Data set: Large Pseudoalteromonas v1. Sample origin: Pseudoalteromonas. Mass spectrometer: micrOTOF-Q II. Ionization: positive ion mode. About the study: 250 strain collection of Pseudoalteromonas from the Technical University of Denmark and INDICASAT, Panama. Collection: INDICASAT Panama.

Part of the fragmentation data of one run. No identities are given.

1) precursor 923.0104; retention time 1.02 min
+++, >40%: 321.9280 677.9731 789.9852 923.0119 | ++, 10-40%: 227.9246 229.9235 247.9320 248.9174 250.9129 259.9419 299.9260 319.9316 320.9117 322.9343 339.9376 433.9394 451.9526 453.9456 543.9604 545.9555 565.9566 678.9734

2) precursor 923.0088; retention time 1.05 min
+++, >40%: 247.9317 677.9726 789.9890 923.0098 | ++, 10-40%: 229.9235 245.9357 246.9186 248.9156 250.9130 256.9619 299.9281 319.9348 320.9197 321.9274 339.9379 341.9358 433.9405 453.9458 545.9608 565.9584 790.9822 | +, <10%: 342.9247

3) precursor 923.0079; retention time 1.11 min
+++, >40%: 247.9330 321.9277 677.9738 789.9880 923.0095 | ++, 10-40%: 229.9231 245.9330 248.9155 250.9124 299.9268 319.9323 320.9185 339.9394 341.9299 342.9180 431.9476 433.9410 453.9442 545.9506 565.9606 678.9761 790.9935

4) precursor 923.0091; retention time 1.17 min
+++, >40%: 247.9310 321.9287 677.9724 789.9894 923.0082 | ++, 10-40%: 229.9186 245.9339 248.9143 250.9137 259.9333 299.9279 319.9328 339.9398 341.9349 411.9438 431.9482 433.9387 453.9512 543.9561 545.9526 565.9594 790.9890

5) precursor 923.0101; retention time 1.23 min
+++, >40%: 321.9310 677.9739 789.9904 923.0125 | ++, 10-40%: 229.9211 245.9346 247.9321 248.9182 250.9142 299.9274 319.9321 339.9391 433.9410 453.9454 565.9599 790.9907 | +, <10%: 320.9214 341.9295 431.9399 545.9549 566.9496 678.9667

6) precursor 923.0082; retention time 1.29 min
+++, >40%: 247.9305 677.9730 789.9888 923.0102 | ++, 10-40%: 227.9214 229.9215 245.9354 248.9179 250.9100 299.9279 319.9316 321.9271 339.9401 341.9334 431.9484 433.9413 453.9471 565.9599 678.9732 | +, <10%: 411.9390 543.9570 657.9670

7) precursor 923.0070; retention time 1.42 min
+++, >40%: 321.9282 677.9767 789.9843 923.0117 | ++, 10-40%: 227.9239 229.9245 245.9362 247.9320 248.9160 250.9126 299.9269 319.9335 320.9160 339.9376 433.9414 453.9445 545.9507 565.9571 790.9938 | +, <10%: 246.9206 431.9509 657.9635

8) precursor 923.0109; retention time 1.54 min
+++, >40%: 321.9290 677.9734 789.9871 923.0096 | ++, 10-40%: 229.9231 245.9358 247.9335 248.9168 250.9121 299.9249 319.9335 320.9176 339.9367 341.9326 433.9372 451.9541 453.9468 545.9459 565.9584 | +, <10%: 342.9202 431.9428 790.9833

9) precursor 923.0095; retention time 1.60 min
+++, >40%: 321.9303 677.9737 789.9871 923.0089 | ++, 10-40%: 229.9224 245.9379 247.9333 248.9155 250.9131 299.9246 319.9324 339.9394 341.9319 431.9425 433.9402 451.9484 545.9537 565.9607 678.9689 | +, <10%: 268.9198 453.9473 790.9944

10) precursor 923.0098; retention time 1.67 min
+++, >40%: 677.9734 789.9888 923.0139 | ++, 10-40%: 229.9205 245.9396 247.9325 250.9103 299.9243 319.9309 320.9206 321.9288 339.9380 431.9442 451.9480 453.9467 565.9623 678.9756 790.9853 | +, <10%: 248.9168 317.9379 341.9344 545.9568

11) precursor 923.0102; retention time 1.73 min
+++, >40%: 247.9338 321.9297 677.9763 789.9879 923.0115 | ++, 10-40%: 229.9241 245.9358 248.9129 250.9127 259.9347 268.9232 299.9294 319.9341 320.9166 339.9401 341.9345 433.9408 453.9468 545.9565 565.9586 678.9656 790.9882

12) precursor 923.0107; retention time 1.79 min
+++, >40%: 677.9751 789.9874 923.0085 | ++, 10-40%: 229.9228 245.9363 247.9316 248.9168 250.9121 299.9268 319.9317 320.9221 321.9294 339.9427 341.9328 431.9471 453.9471 565.9615 | +, <10%: 227.9268 256.9641 433.9453 451.9499 790.9877

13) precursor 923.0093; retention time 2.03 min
+++, >40%: 247.9316 321.9294 677.9733 789.9863 923.0093 | ++, 10-40%: 229.9191 245.9372 248.9161 250.9123 299.9280 319.9312 320.9207 339.9407 431.9460 433.9424 451.9485 453.9435 543.9593 565.9584 678.9683 790.9918 | +, <10%: 341.9350

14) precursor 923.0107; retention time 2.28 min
+++, >40%: 247.9319 321.9291 677.9736 789.9875 923.0121 | ++, 10-40%: 229.9252 248.9173 250.9132 291.9350 319.9326 433.9387 453.9424 565.9626 678.9650 | +, <10%: 245.9340 299.9278 320.9193 341.9347 342.9210 451.9470 545.9584 790.9889

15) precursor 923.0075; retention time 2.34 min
+++, >40%: 789.9866 923.0080 | ++, 10-40%: 229.9201 245.9350 247.9309 248.9153 250.9126 299.9269 319.9338 321.9275 453.9448 565.9608 677.9753 678.9628 | +, <10%: 236.9600 249.9266 339.9376 341.9326 342.9206 431.9437 433.9405 790.9904

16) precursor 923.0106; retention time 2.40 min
+++, >40%: 321.9282 677.9736 789.9851 923.0100 | ++, 10-40%: 229.9236 245.9354 247.9327 248.9179 250.9124 259.9362 299.9283 319.9308 320.9141 341.9391 342.9170 433.9410 451.9447 453.9496 545.9545 565.9587 678.9666 790.9917

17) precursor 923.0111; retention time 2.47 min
+++, >40%: 247.9325 321.9283 677.9729 789.9860 923.0108 | ++, 10-40%: 229.9221 246.9171 248.9175 250.9112 299.9277 319.9355 341.9355 451.9526 453.9477 454.9335 545.9525 565.9590 790.9854 | +, <10%: 317.9379 320.9184 342.9146 678.9714

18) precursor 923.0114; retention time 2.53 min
+++, >40%: 319.9330 321.9300 677.9737 789.9890 923.0097 | ++, 10-40%: 229.9228 247.9323 248.9169 250.9117 299.9258 317.9359 339.9349 431.9442 433.9372 451.9508 453.9469 563.9695 565.9553 566.9558 657.9631 678.9670 790.9825

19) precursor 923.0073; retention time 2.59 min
+++, >40%: 321.9278 677.9727 789.9875 923.0117 | ++, 10-40%: 185.9476 229.9241 245.9368 247.9327 248.9163 250.9118 299.9255 319.9317 320.9193 339.9378 433.9394 453.9468 545.9543 565.9601 657.9662 | +, <10%: 246.9228 340.9229 342.9185

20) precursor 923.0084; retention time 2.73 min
+++, >40%: 789.9884 923.0140 | ++, 10-40%: 245.9370 247.9328 248.9178 250.9127 299.9267 319.9329 321.9277 339.9398 431.9456 433.9392 453.9379 565.9598 677.9699 790.9907 | +, <10%: 229.9232 254.9741 317.9383 454.9377 545.9553 563.9688

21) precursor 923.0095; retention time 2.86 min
+++, >40%: 247.9321 321.9271 677.9744 789.9877 923.0104 | ++, 10-40%: 227.9246 229.9213 248.9177 250.9121 299.9246 319.9323 320.9181 433.9373 453.9447 543.9597 545.9521 565.9603 790.9915 | +, <10%: 232.9187 246.9176 339.9405 341.9322

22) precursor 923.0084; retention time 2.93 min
+++, >40%: 321.9303 677.9721 789.9868 923.0118 | ++, 10-40%: 229.9190 245.9368 247.9322 248.9161 250.9137 299.9280 319.9352 320.9169 341.9356 431.9468 433.9363 451.9476 453.9450 565.9564 678.9755 790.9941 | +, <10%: 342.9154 657.9697

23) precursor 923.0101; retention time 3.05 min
+++, >40%: 247.9313 321.9285 677.9703 789.9854 923.0090 | ++, 10-40%: 229.9212 232.9181 245.9370 248.9124 250.9123 256.9621 266.9250 299.9256 319.9313 339.9395 341.9321 342.9185 433.9415 453.9495 545.9543 565.9611 790.9986

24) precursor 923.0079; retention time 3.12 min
+++, >40%: 321.9299 677.9769 789.9885 923.0135 | ++, 10-40%: 227.9249 229.9235 245.9389 247.9336 248.9164 250.9135 299.9268 319.9345 320.9202 342.9172 453.9492 565.9602 790.9908 | +, <10%: 256.9644 339.9382 431.9462 433.9430 563.9644

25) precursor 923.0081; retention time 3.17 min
+++, >40%: 321.9274 677.9705 789.9898 923.0134 | ++, 10-40%: 227.9243 229.9186 245.9383 246.9199 247.9329 248.9193 250.9139 317.9385 319.9321 320.9151 342.9208 451.9536 453.9513 565.9561 790.9989 | +, <10%: 339.9430 341.9329 433.9394

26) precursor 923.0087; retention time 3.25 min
+++, >40%: 321.9283 789.9872 923.0116 | ++, 10-40%: 229.9186 245.9368 247.9328 248.9147 250.9120 299.9263 319.9331 431.9490 433.9374 453.9422 565.9630 677.9750 790.9881 | +, <10%: 339.9426 341.9331 342.9201 545.9580 657.9687 678.9711

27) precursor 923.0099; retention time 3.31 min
+++, >40%: 321.9270 677.9714 789.9882 923.0072 | ++, 10-40%: 229.9213 245.9371 247.9324 248.9172 250.9127 319.9335 339.9379 431.9424 433.9407 453.9487 545.9486 565.9599 790.9857 | +, <10%: 299.9285 320.9215 342.9186 454.9338 678.9726

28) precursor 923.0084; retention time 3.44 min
+++, >40%: 677.9776 789.9901 923.0114 | ++, 10-40%: 229.9225 246.9184 247.9328 250.9135 299.9261 319.9342 320.9175 321.9307 433.9428 451.9529 565.9621 657.9721 790.9938 | +, <10%: 175.9871 339.9364 431.9448 453.9461 566.9532 678.9721

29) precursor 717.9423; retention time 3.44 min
+++, >40%: 504.2606 | ++, 10-40%: 319.2423 337.2489 406.2360 412.2863 424.2495 486.2495 488.2923 505.2630 522.2710 | +, <10%: 413.2853 422.2258 440.2406 442.2628 450.2256 458.2528 468.2467 487.2487 506.2636

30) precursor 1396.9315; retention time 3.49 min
+++, >40%: 412.2815 430.2945 | ++, 10-40%: 319.2395 337.2534 413.2849 431.2932 448.3062 466.3150 467.3179 | +, <10%: 227.1431 320.2463 338.2553 414.2895 432.3099 449.3074 450.3022 468.3221 488.2967 510.2831

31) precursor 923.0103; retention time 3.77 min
+++, >40%: 321.9298 565.9598 677.9759 789.9893 923.0131 | ++, 10-40%: 229.9188 245.9360 247.9332 248.9172 250.9138 299.9285 319.9321 320.9196 341.9325 431.9465 433.9394 453.9487 545.9620 566.9445 657.9636 678.9741 790.9899

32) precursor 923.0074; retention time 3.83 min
+++, >40%: 321.9274 677.9755 789.9899 923.0135 | ++, 10-40%: 227.9271 229.9206 247.9330 248.9158 250.9131 259.9390 268.9196 299.9271 319.9360 320.9163 339.9419 433.9385 453.9477 545.9541 565.9629 | +, <10%: 238.9542 342.9161 790.9904

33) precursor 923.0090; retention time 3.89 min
+++, >40%: 321.9282 677.9732 789.9864 923.0120 | ++, 10-40%: 229.9248 245.9389 246.9183 247.9317 248.9145 250.9135 299.9243 319.9351 320.9193 339.9385 341.9369 431.9417 453.9471 545.9559 565.9616 678.9647 790.9952 | +, <10%: 277.9229

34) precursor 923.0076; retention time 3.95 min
+++, >40%: 321.9274 677.9746 789.9865 923.0130 | ++, 10-40%: 229.9255 245.9353 247.9314 248.9144 250.9102 299.9268 319.9340 341.9306 342.9209 433.9397 451.9478 453.9461 543.9569 565.9589 | +, <10%: 246.9237 259.9323 431.9446 790.9931

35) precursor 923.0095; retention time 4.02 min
+++, >40%: 321.9287 677.9699 789.9897 923.0085 | ++, 10-40%: 229.9221 245.9357 246.9210 247.9315 248.9123 250.9115 299.9280 319.9348 320.9132 322.9277 339.9419 341.9367 431.9432 433.9371 451.9534 565.9565 678.9698 790.9852

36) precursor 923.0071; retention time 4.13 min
+++, >40%: 247.9314 321.9317 677.9739 789.9867 923.0098 | ++, 10-40%: 229.9175 248.9143 250.9125 299.9289 319.9311 320.9131 339.9397 342.9193 431.9464 433.9428 453.9417 543.9579 565.9610 | +, <10%: 246.9165 268.9239 566.9610 790.9955

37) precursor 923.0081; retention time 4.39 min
+++, >40%: 321.9281 677.9761 789.9867 923.0076 | ++, 10-40%: 229.9217 236.9617 247.9314 250.9118 299.9230 317.9352 319.9341 320.9166 339.9445 433.9423 453.9477 545.9519 565.9531 678.9762 790.9884 | +, <10%: 245.9378 451.9502 543.9571

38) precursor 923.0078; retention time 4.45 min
+++, >40%: 321.9281 677.9732 789.9854 923.0091 | ++, 10-40%: 227.9245 229.9215 245.9352 247.9328 248.9184 250.9117 299.9286 319.9331 341.9367 342.9211 431.9439 451.9632 453.9468 454.9395 565.9572 | +, <10%: 185.9475 320.9201 433.9422

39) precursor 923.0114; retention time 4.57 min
+++, >40%: 321.9284 677.9783 789.9897 923.0119 | ++, 10-40%: 229.9213 236.9610 245.9366 247.9322 248.9171 250.9122 259.9341 299.9251 319.9328 320.9163 339.9356 433.9468 543.9630 565.9593 | +, <10%: 411.9416 431.9447 563.9695 790.9921

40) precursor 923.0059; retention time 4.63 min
+++, >40%: 321.9287 677.9691 789.9879 923.0097 | ++, 10-40%: 229.9209 245.9350 247.9303 248.9139 250.9133 299.9262 317.9352 319.9330 320.9176 339.9346 341.9326 431.9435 433.9419 453.9513 454.9304 565.9604 790.9943 | +, <10%: 256.9658

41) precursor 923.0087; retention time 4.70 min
+++, >40%: 789.9871 923.0134 | ++, 10-40%: 229.9204 247.9321 248.9192 250.9147 299.9286 319.9315 321.9291 339.9389 342.9223 431.9463 433.9396 453.9432 565.9589 677.9739 678.9773 790.9888 | +, <10%: 236.9601 245.9372 411.9403 545.9582

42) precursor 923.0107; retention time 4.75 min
+++, >40%: 321.9315 677.9727 789.9901 923.0120 | ++, 10-40%: 227.9258 229.9211 245.9328 247.9335 248.9149 250.9158 299.9272 319.9342 432.9344 433.9358 451.9527 453.9521 545.9581 565.9628 657.9672 678.9665 790.9930 | +, <10%: 317.9367

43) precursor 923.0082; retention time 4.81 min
+++, >40%: 321.9289 789.9865 923.0146 | ++, 10-40%: 229.9186 247.9316 248.9170 250.9119 299.9259 319.9316 320.9203 339.9391 341.9325 431.9393 453.9432 545.9564 565.9623 677.9752 678.9843 790.9863 | +, <10%: 433.9340 451.9510 657.9510

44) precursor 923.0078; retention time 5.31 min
+++, >40%: 321.9284 677.9725 789.9932 923.0118 | ++, 10-40%: 229.9232 245.9395 246.9193 247.9332 250.9112 319.9320 320.9125 341.9366 431.9493 433.9475 451.9517 453.9435 565.9591 790.9896 | +, <10%: 543.9611 545.9528 563.9612 657.9753

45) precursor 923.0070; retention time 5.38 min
+++, >40%: 321.9255 677.9760 789.9868 923.0115 | ++, 10-40%: 229.9238 245.9341 247.9295 248.9177 250.9115 299.9292 319.9337 320.9202 339.9351 411.9461 431.9476 433.9377 451.9508 453.9454 543.9631 545.9561 565.9604 657.9688

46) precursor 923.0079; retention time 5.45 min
+++, >40%: 319.9345 321.9283 677.9742 789.9858 923.0100 | ++, 10-40%: 229.9186 236.9562 245.9331 246.9185 247.9324 248.9135 250.9133 256.9676 299.9286 320.9169 341.9357 451.9547 453.9493 565.9583 566.9549 678.9766 790.9927

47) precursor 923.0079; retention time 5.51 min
+++, >40%: 247.9331 250.9120 319.9362 321.9283 565.9592 677.9733 789.9882 923.0130 | ++, 10-40%: 229.9200 248.9113 299.9258 320.9139 339.9431 360.9261 431.9424 433.9407 453.9492 454.9336 545.9518 657.9750 678.9760 790.9885

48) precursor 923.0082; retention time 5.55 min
+++, >40%: 321.9283 677.9764 789.9869 923.0160 | ++, 10-40%: 229.9198 247.9319 250.9139 297.9343 299.9285 319.9369 339.9372 341.9359 433.9375 453.9488 543.9546 545.9483 565.9599 678.9698 | +, <10%: 245.9302 248.9146 258.9611 454.9390

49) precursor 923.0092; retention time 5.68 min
+++, >40%: 229.9205 247.9309 321.9299 677.9744 789.9882 923.0120 | ++, 10-40%: 236.9615 245.9355 248.9162 249.9265 250.9140 299.9266 319.9356 320.9138 339.9400 341.9280 433.9431 453.9442 543.9541 565.9571 678.9804 790.9868

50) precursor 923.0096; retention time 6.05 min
+++, >40%: 321.9292 677.9753 789.9868 923.0163 | ++, 10-40%: 229.9191 245.9422 247.9351 250.9124 259.9315 299.9235 319.9381 320.9207 339.9445 431.9427 433.9445 453.9478 545.9546 565.9596 657.9723 790.9780 | +, <10%: 342.9145

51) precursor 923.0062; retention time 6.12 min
+++, >40%: 247.9349 321.9299 789.9920 923.0108 | ++, 10-40%: 185.9497 229.9201 245.9309 248.9185 250.9103 299.9264 319.9337 339.9370 341.9336 411.9356 431.9443 433.9462 451.9507 453.9435 543.9615 565.9573 677.9720 790.9975

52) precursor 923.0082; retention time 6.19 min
+++, >40%: 321.9305 677.9688 789.9897 923.0121 | ++, 10-40%: 229.9203 232.9196 245.9371 247.9339 248.9157 250.9129 259.9471 299.9297 319.9339 339.9363 433.9371 451.9470 453.9435 565.9554 657.9662 678.9745 790.9971

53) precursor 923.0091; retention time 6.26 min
+++, >40%: 321.9272 677.9719 789.9882 923.0065 | ++, 10-40%: 229.9211 246.9181 247.9330 248.9182 268.9240 299.9283 317.9445 319.9342 339.9412 341.9318 342.9153 411.9437 433.9466 453.9534 545.9446 565.9576 657.9623 790.9891

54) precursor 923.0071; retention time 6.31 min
+++, >40%: 321.9299 789.9869 923.0067 | ++, 10-40%: 229.9217 236.9627 245.9386 247.9342 250.9125 299.9294 319.9319 320.9226 339.9393 341.9378 342.9205 453.9465 565.9606 677.9724 790.9971 | +, <10%: 431.9464

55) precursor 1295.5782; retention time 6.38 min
+++, >40%: 659.2848 | ++, 10-40%: 660.2845 661.3010 | +, <10%: 677.2935

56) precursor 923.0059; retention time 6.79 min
+++, >40%: 321.9279 677.9766 789.9882 923.0063 | ++, 10-40%: 245.9379 246.9224 247.9335 248.9164 250.9147 299.9265 319.9338 339.9384 342.9117 411.9388 433.9437 453.9536 565.9594 657.9590 678.9791 790.9913

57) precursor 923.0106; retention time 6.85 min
+++, >40%: 321.9290 677.9766 789.9849 923.0096 | ++, 10-40%: 247.9320 250.9075 299.9262 317.9389 319.9379 320.9132 341.9387 431.9506 565.9625

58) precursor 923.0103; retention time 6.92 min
+++, >40%: 247.9314 321.9276 677.9769 789.9884 923.0162 | ++, 10-40%: 229.9202 245.9384 248.9159 250.9118 299.9227 319.9323 339.9376 431.9559 433.9489 453.9493 565.9593 657.9791 678.9678 790.9910

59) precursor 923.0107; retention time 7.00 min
+++, >40%: 247.9304 319.9339 321.9321 677.9681 789.9886 923.0137 | ++, 10-40%: 229.9226 245.9365 250.9162 299.9278 339.9393 431.9449 433.9456 543.9653 657.9614 790.9964

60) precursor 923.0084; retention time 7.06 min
+++, >40%: 319.9357 321.9292 565.9601 677.9741 789.9885 923.0045 | ++, 10-40%: 245.9338 247.9322 250.9129 317.9368 339.9420 451.9516 453.9533 545.9522 790.9846

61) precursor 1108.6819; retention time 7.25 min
+++, >40%: 744.5225 1108.6873 | ++, 10-40%: 289.1516 369.1390 512.2792 548.3075 712.5013 745.5270 | +, <10%: 286.1138 304.1236 343.1617 379.2663 387.1526 467.2598 490.2955 513.2851 586.4086 699.5013 713.4982 1058.6359 1059.6415 1090.6801

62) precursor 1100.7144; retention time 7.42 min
+++, >40%: 1100.7186 | ++, 10-40%: 509.2900 699.5005 874.5532 | +, <10%: 379.2624 396.2098 405.2831 473.3327 495.2764 586.4125 608.3597 622.3705 700.5073 713.5175 744.5211 745.5065 784.5557 796.5200 828.5412 875.5516 987.6335 988.6400

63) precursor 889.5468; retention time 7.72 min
+++, >40%: 889.5477 | ++, 10-40%: 350.1891 803.4738 | +, <10%: 264.1186 278.1311 336.1743 337.1834 364.2075 377.2051 449.2617 463.2718 477.2543 577.3251 590.3398 676.4136 690.3947 704.4014 804.4734 805.4897 817.4917
